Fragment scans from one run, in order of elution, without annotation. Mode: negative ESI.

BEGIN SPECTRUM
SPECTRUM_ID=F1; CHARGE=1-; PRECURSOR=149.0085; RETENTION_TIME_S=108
Ion m/z      intensity
54.9119      3
59.0887      3
60.8979      4
65.0129      7
65.9969      9
74.9893      7
81.9950      4
82.0271      3
91.0288      4
93.0000      8
113.0118     4
131.0609     5
149.0086     100
END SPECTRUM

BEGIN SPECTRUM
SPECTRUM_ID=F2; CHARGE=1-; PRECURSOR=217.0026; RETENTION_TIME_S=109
Ion m/z      intensity
59.0124      100
132.9809     3
174.9916     37
217.0023     15
END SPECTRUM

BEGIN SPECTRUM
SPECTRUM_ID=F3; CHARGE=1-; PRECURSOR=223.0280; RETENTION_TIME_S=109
Ion m/z      intensity
74.9893      5
92.9999      3
149.0084     3
206.9962     3
223.0279     100
END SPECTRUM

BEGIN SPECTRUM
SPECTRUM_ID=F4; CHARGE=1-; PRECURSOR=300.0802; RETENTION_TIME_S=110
Ion m/z      intensity
59.0124      100
60.0158      6
101.9012     5
108.9502     5
149.0084     13
150.0090     9
240.0600     19
283.9958     24
END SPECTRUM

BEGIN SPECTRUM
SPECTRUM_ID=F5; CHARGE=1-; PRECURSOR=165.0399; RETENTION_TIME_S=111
Ion m/z      intensity
74.9893      5
91.0206      4
92.9999      7
149.0085     100
165.0398     13
END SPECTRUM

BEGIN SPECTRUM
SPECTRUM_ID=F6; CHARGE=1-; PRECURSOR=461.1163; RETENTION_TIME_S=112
Ion m/z      intensity
89.0414      83
136.0363     4
150.8336     3
281.0157     32
282.9957     5
339.0036     19
355.0340     6
371.0658     100
445.0840     10
END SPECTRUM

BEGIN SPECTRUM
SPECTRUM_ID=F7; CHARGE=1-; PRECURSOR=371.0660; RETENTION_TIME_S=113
Ion m/z      intensity
77.0060      3
83.0332      3
84.9725      3
89.0415      24
149.0085     36
223.0279     100
339.0058     5
353.2698     3
371.0681     4
END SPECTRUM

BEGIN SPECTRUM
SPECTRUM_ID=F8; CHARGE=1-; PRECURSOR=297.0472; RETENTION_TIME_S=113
Ion m/z      intensity
74.9894      3
92.9999      5
149.0085     67
223.0279     3
264.9844     37
281.0160     25
282.9948     8
297.0472     100
END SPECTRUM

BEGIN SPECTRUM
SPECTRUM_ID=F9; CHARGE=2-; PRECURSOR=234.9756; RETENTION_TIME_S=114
Ion m/z      intensity
59.0124      100
94.5276      3
95.1698      3
148.9385     4
207.9522     6
END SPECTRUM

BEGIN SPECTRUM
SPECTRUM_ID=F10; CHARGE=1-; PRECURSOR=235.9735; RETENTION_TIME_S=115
Ion m/z      intensity
59.0124      100
191.9834     7
208.9509     3
END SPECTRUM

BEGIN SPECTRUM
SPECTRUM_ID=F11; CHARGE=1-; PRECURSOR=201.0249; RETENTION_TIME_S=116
Ion m/z      intensity
59.0124      100
157.0345     6
159.0138     5
201.0249     12
END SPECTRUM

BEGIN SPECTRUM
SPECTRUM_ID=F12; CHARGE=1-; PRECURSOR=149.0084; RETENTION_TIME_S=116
Ion m/z      intensity
58.9385      4
65.0133      6
65.9969      8
74.9892      6
91.0287      6
93.0001      5
149.0085     100
END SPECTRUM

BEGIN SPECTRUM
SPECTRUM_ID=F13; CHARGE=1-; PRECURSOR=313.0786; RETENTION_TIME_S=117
Ion m/z      intensity
74.9893      14
91.0207      100
92.9999      10
223.0280     18
297.0466     4
END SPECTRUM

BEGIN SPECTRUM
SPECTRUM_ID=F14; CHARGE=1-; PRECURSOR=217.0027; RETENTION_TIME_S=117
Ion m/z      intensity
59.0124      100
174.9917     38
217.0026     16
END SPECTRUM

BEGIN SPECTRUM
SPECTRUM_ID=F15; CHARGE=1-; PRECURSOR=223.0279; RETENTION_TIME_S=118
Ion m/z      intensity
74.9893      5
92.9999      3
149.0084     3
206.9966     2
223.0279     100
END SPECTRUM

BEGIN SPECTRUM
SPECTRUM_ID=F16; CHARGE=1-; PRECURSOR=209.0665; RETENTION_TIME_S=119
Ion m/z      intensity
149.0085     100
167.0191     6
END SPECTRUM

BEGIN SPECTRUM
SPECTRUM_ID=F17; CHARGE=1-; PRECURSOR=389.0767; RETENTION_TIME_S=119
Ion m/z      intensity
149.0084     3
208.9758     43
266.9636     12
282.9951     79
299.0265     100
301.0054     10
317.0363     4
373.0467     6
END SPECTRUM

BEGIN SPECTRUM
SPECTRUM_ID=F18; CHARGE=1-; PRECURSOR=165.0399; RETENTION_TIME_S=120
Ion m/z      intensity
74.9893      8
91.0206      4
92.9999      4
149.0085     100
165.0399     15
END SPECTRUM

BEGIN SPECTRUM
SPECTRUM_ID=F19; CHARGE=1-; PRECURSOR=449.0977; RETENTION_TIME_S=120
Ion m/z      intensity
89.0416      4
208.9753     17
266.9659     7
268.9432     27
282.9948     46
299.0265     100
301.0045     9
317.0369     4
340.9846     4
342.9633     30
358.9930     20
373.0439     7
377.0027     6
389.0766     12
END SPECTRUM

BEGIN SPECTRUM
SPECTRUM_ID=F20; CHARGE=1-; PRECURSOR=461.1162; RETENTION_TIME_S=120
Ion m/z      intensity
89.0414      81
95.0946      3
281.0164     27
282.9962     6
339.0034     17
355.0323     8
371.0659     100
445.0815     8
461.1118     4
END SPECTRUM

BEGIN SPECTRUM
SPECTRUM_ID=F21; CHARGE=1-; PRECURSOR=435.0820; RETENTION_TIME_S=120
Ion m/z      intensity
59.0124      17
77.9268      3
208.7964     4
208.9760     17
282.9957     31
299.0264     100
309.7139     4
373.0478     6
389.0767     16
END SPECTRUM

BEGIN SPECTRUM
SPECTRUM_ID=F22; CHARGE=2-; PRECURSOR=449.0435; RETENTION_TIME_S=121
Ion m/z      intensity
208.9753     17
266.9641     4
268.9432     21
282.9951     44
299.0267     100
301.0067     6
317.0360     7
342.9616     26
358.9491     4
358.9908     16
373.0452     11
377.0049     8
389.0758     8
449.0436     18
END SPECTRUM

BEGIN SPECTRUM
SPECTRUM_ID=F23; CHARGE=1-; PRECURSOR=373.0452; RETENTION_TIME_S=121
Ion m/z      intensity
74.9894      11
89.0415      13
91.0207      100
92.9998      14
149.0089     10
150.9881     7
223.0277     9
225.0071     43
225.0255     6
266.9632     9
282.9949     58
357.0139     87
358.9934     27
373.0459     26
END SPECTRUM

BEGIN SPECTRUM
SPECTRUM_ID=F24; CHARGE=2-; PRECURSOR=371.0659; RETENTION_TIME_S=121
Ion m/z      intensity
52.8583      5
66.4852      6
89.0414      43
149.0084     41
223.0280     100
276.9368     6
328.0459     8
END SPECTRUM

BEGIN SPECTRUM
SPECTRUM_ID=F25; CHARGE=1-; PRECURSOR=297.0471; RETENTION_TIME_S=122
Ion m/z      intensity
74.9892      2
93.0000      2
149.0085     66
223.0287     3
264.9844     40
281.0162     24
282.9954     5
297.0471     100
END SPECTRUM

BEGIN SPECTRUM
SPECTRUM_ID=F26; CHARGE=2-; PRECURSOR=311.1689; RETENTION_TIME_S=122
Ion m/z      intensity
52.0836      4
164.3129     4
183.0116     16
205.0481     5
223.4705     5
311.1689     100
END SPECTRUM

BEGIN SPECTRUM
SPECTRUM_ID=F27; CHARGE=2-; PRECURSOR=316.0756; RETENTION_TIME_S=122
Ion m/z      intensity
50.5789      4
74.9893      12
91.0207      100
92.0196      22
92.0252      6
93.0000      19
93.0175      35
93.0232      5
223.0271     7
224.0282     10
291.8679     5
298.0471     8
300.0459     6
323.6391     5
END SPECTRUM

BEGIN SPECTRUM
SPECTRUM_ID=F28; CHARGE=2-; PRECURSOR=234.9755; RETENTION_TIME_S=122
Ion m/z      intensity
59.0124      100
87.3361      3
98.7479      3
112.3669     3
138.7334     3
207.9524     5
END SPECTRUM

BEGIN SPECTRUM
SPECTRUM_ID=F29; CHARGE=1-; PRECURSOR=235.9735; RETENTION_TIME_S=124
Ion m/z      intensity
59.0124      100
191.9841     3
END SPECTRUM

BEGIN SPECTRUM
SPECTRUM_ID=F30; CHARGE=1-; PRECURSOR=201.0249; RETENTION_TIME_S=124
Ion m/z      intensity
59.0124      100
157.0350     4
159.0141     6
201.0247     11
END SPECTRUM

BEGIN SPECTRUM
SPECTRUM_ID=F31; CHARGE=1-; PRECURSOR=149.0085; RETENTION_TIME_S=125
Ion m/z      intensity
74.9893      8
92.9999      6
149.0085     100
END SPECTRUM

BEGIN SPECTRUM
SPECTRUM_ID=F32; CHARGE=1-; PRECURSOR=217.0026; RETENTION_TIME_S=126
Ion m/z      intensity
59.0124      100
174.9915     40
217.0029     17
END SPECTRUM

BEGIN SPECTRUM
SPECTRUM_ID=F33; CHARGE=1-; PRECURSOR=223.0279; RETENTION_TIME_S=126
Ion m/z      intensity
74.9893      5
92.9999      4
149.0087     3
206.9966     2
223.0280     100
END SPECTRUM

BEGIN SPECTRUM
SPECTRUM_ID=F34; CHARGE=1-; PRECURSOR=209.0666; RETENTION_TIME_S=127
Ion m/z      intensity
149.0085     100
167.0193     7
END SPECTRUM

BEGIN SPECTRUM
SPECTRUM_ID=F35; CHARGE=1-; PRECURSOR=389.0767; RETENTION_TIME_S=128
Ion m/z      intensity
208.9757     34
266.9639     9
282.9951     62
299.0266     100
301.0056     8
373.0470     4
END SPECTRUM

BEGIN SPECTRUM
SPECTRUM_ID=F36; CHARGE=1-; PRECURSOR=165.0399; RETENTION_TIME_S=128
Ion m/z      intensity
74.9893      7
91.0207      4
92.9999      6
149.0085     100
165.0399     16
END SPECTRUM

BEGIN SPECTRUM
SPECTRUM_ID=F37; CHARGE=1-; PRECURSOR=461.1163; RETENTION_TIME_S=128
Ion m/z      intensity
89.0414      85
218.0972     3
264.9862     5
281.0160     30
282.9955     7
300.9407     3
321.3825     3
333.9260     3
339.0036     14
355.0351     9
371.0663     100
375.0249     4
445.0857     12
END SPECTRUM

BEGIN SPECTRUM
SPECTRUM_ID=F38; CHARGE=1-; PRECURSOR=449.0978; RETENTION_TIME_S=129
Ion m/z      intensity
152.0949     11
208.9758     14
250.8295     11
268.9419     13
282.9949     32
299.0264     100
342.9611     21
END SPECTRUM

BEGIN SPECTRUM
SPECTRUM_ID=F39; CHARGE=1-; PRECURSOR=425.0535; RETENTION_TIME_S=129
Ion m/z      intensity
56.0770      81
65.0149      73
109.0492     97
273.2549     92
372.3051     97
397.4030     100
END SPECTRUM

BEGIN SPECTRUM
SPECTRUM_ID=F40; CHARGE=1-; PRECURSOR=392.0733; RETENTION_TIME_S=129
Ion m/z      intensity
104.9908     11
209.9757     12
211.9734     15
231.0966     12
283.9960     23
284.9931     22
285.9944     38
300.0280     27
301.0249     39
302.0251     100
END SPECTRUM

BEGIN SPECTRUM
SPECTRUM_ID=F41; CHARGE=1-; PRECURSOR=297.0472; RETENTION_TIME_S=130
Ion m/z      intensity
149.0085     64
223.0280     6
242.2640     4
264.9848     40
281.0153     24
282.9955     5
297.0471     100
END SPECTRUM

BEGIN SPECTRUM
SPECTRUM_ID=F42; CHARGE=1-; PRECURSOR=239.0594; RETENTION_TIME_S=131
Ion m/z      intensity
91.0207      10
149.0086     6
223.0280     100
END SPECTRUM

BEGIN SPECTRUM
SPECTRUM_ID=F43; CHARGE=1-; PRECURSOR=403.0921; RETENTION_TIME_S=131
Ion m/z      intensity
89.0414      12
165.0036     4
222.9930     4
264.9847     40
267.0013     4
281.0157     11
282.9956     8
297.0107     6
299.0257     11
301.0050     4
313.0422     100
371.0659     3
387.0603     9
END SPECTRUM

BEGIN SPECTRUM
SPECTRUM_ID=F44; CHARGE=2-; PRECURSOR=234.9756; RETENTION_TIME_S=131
Ion m/z      intensity
59.0124      100
106.9270     3
138.2867     3
148.9377     5
207.9515     6
216.9816     4
END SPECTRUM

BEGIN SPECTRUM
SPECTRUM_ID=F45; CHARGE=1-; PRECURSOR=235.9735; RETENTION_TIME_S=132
Ion m/z      intensity
59.0124      100
191.9826     5
208.9505     4
END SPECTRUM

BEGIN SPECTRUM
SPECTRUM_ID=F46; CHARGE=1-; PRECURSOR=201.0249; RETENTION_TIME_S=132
Ion m/z      intensity
59.0124      100
157.0347     6
159.0142     5
201.0249     12
END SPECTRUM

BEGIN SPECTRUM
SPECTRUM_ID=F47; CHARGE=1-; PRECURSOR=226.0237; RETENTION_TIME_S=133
Ion m/z      intensity
57.0329      1
74.9891      2
75.9884      2
78.0020      1
93.0000      2
94.9963      1
150.0081     2
151.0054     1
166.0410     2
174.0531     1
209.9750     4
209.9932     2
210.9050     2
226.0258     100
END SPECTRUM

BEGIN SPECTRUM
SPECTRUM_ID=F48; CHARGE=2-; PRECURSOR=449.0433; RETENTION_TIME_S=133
Ion m/z      intensity
208.9754     21
223.0281     6
225.0072     9
268.9435     21
282.9952     42
299.0266     100
301.0059     10
340.9838     6
342.9618     24
358.9917     19
373.0476     6
377.0035     6
389.0777     15
449.0445     22
END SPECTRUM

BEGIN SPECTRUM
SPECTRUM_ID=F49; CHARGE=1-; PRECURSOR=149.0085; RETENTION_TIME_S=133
Ion m/z      intensity
59.9658      1
74.9893      7
92.9999      5
136.9719     1
149.0085     100
END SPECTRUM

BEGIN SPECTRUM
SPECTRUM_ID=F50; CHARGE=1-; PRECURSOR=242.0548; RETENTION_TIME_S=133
Ion m/z      intensity
91.0208      4
224.0281     20
225.0251     9
226.0257     100
END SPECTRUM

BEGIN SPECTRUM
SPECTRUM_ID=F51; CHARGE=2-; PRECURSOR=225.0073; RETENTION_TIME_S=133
Ion m/z      intensity
74.9892      100
76.9862      44
92.9998      75
94.9966      24
149.0087     67
151.0047     52
165.0397     28
208.9748     47
208.9936     64
243.0354     47
END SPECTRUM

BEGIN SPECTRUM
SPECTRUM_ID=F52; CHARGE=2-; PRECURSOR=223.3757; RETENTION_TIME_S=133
Ion m/z      intensity
74.9893      100
93.0000      58
149.0086     73
206.9960     36
241.0391     28
END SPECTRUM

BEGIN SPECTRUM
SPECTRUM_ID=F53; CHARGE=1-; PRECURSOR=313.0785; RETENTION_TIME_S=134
Ion m/z      intensity
74.9893      4
89.0414      10
91.0206      28
92.9999      5
223.0279     100
297.0472     10
END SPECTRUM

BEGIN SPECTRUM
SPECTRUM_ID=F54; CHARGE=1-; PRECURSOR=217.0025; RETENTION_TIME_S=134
Ion m/z      intensity
59.0124      100
174.9915     38
217.0033     15
END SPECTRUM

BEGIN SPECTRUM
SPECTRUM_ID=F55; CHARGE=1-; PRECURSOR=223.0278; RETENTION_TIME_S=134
Ion m/z      intensity
59.9659      1
74.9892      6
93.0000      2
149.0083     4
152.8863     1
206.9968     3
209.0276     1
223.0279     100
END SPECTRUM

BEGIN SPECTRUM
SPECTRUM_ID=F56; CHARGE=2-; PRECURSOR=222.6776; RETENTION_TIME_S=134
Ion m/z      intensity
74.9893      100
92.9999      46
149.0086     54
206.9963     46
241.0380     29
END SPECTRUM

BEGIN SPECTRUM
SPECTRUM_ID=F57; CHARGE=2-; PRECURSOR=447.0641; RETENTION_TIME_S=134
Ion m/z      intensity
56.9648      5
59.0124      5
89.0413      6
93.5902      5
95.6503      5
107.2649     5
166.7245     5
208.9763     9
223.0277     44
225.0074     100
243.0180     7
326.4633     5
357.0146     13
381.2764     6
END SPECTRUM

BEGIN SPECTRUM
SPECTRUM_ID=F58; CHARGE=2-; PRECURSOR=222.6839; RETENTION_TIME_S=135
Ion m/z      intensity
74.9893      100
92.9999      42
149.0085     64
206.9964     47
241.0384     31
END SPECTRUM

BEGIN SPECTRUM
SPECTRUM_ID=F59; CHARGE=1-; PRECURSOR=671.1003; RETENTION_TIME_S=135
Ion m/z      intensity
67.9873      9
316.9143     13
491.0002     100
544.2737     10
546.9206     10
END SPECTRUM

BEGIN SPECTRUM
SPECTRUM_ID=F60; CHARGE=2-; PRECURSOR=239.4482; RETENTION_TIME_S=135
Ion m/z      intensity
74.9893      4
91.0207      11
223.0279     100
224.0284     19
END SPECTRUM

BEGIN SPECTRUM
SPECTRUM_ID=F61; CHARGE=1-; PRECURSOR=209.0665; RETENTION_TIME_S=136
Ion m/z      intensity
74.9893      3
149.0085     100
167.0193     4
END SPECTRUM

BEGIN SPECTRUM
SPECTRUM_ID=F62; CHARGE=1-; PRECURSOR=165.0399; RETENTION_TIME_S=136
Ion m/z      intensity
74.9893      8
91.0206      5
92.9999      4
149.0085     100
165.0399     16
END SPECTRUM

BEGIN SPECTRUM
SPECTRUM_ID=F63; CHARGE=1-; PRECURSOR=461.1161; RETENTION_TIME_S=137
Ion m/z      intensity
89.0414      84
169.1314     3
223.0294     4
264.9857     4
281.0154     31
282.9937     5
339.0024     15
355.0332     5
371.0659     100
375.0240     4
445.0855     7
END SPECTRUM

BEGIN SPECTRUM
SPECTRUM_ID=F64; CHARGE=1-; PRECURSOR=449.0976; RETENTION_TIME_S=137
Ion m/z      intensity
208.9759     20
223.0262     6
225.0066     10
225.0260     6
226.0073     9
227.0043     15
268.9429     22
282.9950     43
299.0267     100
301.0069     6
342.9612     20
358.9935     18
377.0042     6
389.0760     11
END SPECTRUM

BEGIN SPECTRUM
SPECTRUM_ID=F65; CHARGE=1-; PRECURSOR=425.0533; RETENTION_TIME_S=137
Ion m/z      intensity
57.0785      68
181.1457     100
186.2042     88
275.3265     100
END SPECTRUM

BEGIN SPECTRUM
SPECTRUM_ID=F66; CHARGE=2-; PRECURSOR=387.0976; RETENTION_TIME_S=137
Ion m/z      intensity
51.4046      7
54.1525      8
67.6731      8
69.6753      8
89.0415      13
93.5148      9
110.7772     8
149.0085     32
165.0399     20
181.1574     9
264.9851     14
297.0474     100
END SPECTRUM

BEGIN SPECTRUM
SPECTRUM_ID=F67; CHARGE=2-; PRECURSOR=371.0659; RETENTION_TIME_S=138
Ion m/z      intensity
52.5591      4
53.1881      4
56.5427      5
80.4112      5
84.2163      6
89.0413      42
133.8329     7
149.0082     35
150.4103     5
223.0279     100
226.1986     6
257.0639     6
333.2980     7
END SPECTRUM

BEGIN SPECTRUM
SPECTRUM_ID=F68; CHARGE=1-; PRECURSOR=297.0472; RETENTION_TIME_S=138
Ion m/z      intensity
92.9996      4
131.0795     3
149.0086     61
173.1242     3
174.0368     3
201.7685     3
211.9249     4
226.0316     3
242.2932     3
264.9847     38
281.0152     24
282.9951     8
285.7576     3
297.0471     100
END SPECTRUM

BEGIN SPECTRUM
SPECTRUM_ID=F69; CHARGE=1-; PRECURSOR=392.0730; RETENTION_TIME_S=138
Ion m/z      intensity
208.9766     9
209.9766     13
210.9739     17
211.9731     13
269.9625     9
283.9962     17
284.9925     25
285.9930     54
300.0261     29
301.0253     45
302.0251     100
303.0037     6
304.0024     7
376.0446     12
END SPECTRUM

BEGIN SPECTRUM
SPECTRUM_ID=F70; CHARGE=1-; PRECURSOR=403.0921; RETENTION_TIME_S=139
Ion m/z      intensity
66.0309      3
76.9529      3
89.0415      9
222.9924     6
264.9844     39
281.0162     10
282.9951     7
297.0113     5
299.0266     11
301.0071     5
313.0423     100
313.9951     4
387.0638     9
397.6713     4
END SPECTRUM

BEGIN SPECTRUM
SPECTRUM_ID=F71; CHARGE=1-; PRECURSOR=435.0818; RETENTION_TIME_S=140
Ion m/z      intensity
59.0123      18
152.9953     3
168.9263     3
208.9760     17
282.9950     34
299.0264     100
301.0071     4
326.3358     4
373.0434     6
389.0756     11
390.2866     3
419.3809     4
END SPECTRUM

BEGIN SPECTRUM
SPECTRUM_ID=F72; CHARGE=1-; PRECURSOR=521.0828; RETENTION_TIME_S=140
Ion m/z      intensity
55.9178      18
89.0415      66
282.9956     29
336.3687     21
340.9810     100
371.0640     24
414.9960     22
431.0325     56
517.7894     19
521.0825     70
END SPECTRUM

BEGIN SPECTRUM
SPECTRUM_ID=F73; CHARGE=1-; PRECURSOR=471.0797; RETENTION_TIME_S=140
Ion m/z      intensity
58.0354      8
61.9175      7
130.1743     8
208.9759     17
282.9962     36
299.0263     100
357.0174     12
373.0451     8
405.7352     8
411.0487     15
END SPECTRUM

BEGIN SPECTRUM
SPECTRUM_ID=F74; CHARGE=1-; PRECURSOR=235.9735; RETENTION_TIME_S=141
Ion m/z      intensity
59.0124      100
83.9025      3
191.9829     6
208.9505     3
226.0144     3
END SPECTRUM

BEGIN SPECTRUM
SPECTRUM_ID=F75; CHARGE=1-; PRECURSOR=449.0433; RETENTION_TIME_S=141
Ion m/z      intensity
89.0413      7
208.9755     19
266.9638     7
268.9433     83
282.9950     38
299.0264     100
340.9822     17
342.9620     92
358.9932     62
377.0050     22
389.0778     9
416.9799     8
433.0102     9
449.0435     88
END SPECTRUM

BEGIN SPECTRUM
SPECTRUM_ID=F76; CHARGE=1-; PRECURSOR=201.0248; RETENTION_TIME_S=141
Ion m/z      intensity
59.0124      100
157.0345     6
159.0139     6
201.0247     11
END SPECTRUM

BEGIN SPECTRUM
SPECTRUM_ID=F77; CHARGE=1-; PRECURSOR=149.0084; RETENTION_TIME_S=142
Ion m/z      intensity
59.9658      1
61.0304      1
74.9893      7
92.9999      4
136.9717     1
149.0085     100
END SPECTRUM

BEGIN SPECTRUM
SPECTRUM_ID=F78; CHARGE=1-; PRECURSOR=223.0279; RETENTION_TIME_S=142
Ion m/z      intensity
74.9892      6
93.0000      2
149.0085     3
206.9963     2
223.0279     100
END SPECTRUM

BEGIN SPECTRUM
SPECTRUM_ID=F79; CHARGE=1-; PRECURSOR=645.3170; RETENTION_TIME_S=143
Ion m/z      intensity
70.8763      11
255.2330     18
282.9958     34
299.0271     100
389.0764     20
615.5995     14
END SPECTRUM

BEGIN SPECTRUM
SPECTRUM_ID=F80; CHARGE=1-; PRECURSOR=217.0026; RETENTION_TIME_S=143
Ion m/z      intensity
59.0124      100
132.9806     4
174.9915     45
217.0027     17
END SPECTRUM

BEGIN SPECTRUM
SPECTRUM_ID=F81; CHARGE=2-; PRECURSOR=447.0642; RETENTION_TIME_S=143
Ion m/z      intensity
50.0475      4
62.8166      4
83.3922      5
85.9846      4
89.0414      9
96.6385      4
112.2002     5
194.0856     5
208.9761     12
217.4366     6
223.0280     38
225.0073     100
225.0279     9
357.0150     21
END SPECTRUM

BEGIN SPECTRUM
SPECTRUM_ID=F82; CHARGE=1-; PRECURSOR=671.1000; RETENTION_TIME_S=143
Ion m/z      intensity
87.9020      7
150.0487     6
179.1397     6
198.9025     6
304.9098     7
316.2916     7
367.8692     8
490.9294     5
490.9990     100
END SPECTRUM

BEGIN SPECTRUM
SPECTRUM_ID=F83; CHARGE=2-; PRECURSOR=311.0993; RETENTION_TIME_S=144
Ion m/z      intensity
89.0414      89
125.8014     6
149.0085     12
185.6680     6
202.6542     6
204.8944     6
221.0492     28
223.0274     15
234.3461     6
279.0360     25
295.0682     9
297.0478     8
298.4151     6
311.0992     100
END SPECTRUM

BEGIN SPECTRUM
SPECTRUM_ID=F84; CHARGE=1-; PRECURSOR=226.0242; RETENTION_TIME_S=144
Ion m/z      intensity
74.9892      4
94.9967      3
150.0080     4
166.0404     2
209.9763     3
226.0259     100
END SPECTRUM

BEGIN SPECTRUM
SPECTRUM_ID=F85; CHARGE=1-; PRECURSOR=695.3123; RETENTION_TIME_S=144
Ion m/z      intensity
59.0124      100
73.9286      8
80.1130      9
94.8937      9
214.7796     10
592.2590     10
625.6910     11
695.3116     20
END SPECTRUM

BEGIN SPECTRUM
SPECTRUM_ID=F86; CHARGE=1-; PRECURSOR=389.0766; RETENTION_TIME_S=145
Ion m/z      intensity
208.9758     29
266.9639     10
282.9951     57
299.0265     100
301.0068     7
373.0461     5
END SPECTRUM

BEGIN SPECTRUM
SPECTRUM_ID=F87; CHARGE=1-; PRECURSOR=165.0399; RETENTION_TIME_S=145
Ion m/z      intensity
74.9893      7
91.0206      4
92.9999      5
149.0084     100
165.0399     15
END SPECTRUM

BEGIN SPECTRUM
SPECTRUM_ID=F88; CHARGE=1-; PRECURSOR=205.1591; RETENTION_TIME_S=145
Ion m/z      intensity
63.4804      2
64.5456      2
70.9659      2
74.7992      2
74.9948      2
84.2321      2
85.7934      2
205.1592     100
END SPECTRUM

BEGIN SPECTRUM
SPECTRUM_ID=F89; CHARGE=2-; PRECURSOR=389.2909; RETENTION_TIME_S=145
Ion m/z      intensity
208.9758     29
266.9641     9
282.9951     62
299.0266     100
301.0060     8
373.0459     6
END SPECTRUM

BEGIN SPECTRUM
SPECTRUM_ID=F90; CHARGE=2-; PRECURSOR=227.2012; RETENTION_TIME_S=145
Ion m/z      intensity
57.9137      5
63.7634      5
69.0872      5
74.9892      6
76.9862      5
93.0001      8
94.2605      5
110.9216     6
125.0991     6
128.5629     6
208.9751     11
210.9731     11
227.2012     100
END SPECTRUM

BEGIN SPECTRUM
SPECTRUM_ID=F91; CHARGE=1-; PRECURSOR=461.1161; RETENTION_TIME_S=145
Ion m/z      intensity
89.0414      81
264.9838     4
281.0158     32
282.9944     6
339.0041     14
355.0352     6
371.0661     100
445.0842     10
461.1165     5
END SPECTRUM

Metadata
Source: Homo sapiens
MS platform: Thermo Scientific Q Exactive Orbitrap
Preparation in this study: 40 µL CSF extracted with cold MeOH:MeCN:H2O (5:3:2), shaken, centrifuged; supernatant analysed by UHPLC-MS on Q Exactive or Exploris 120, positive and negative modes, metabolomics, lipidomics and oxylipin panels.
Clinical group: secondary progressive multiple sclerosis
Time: 6 months after transplantation
Material: cerebrospinal fluid
Method: lipidomics negative mode
Treatment: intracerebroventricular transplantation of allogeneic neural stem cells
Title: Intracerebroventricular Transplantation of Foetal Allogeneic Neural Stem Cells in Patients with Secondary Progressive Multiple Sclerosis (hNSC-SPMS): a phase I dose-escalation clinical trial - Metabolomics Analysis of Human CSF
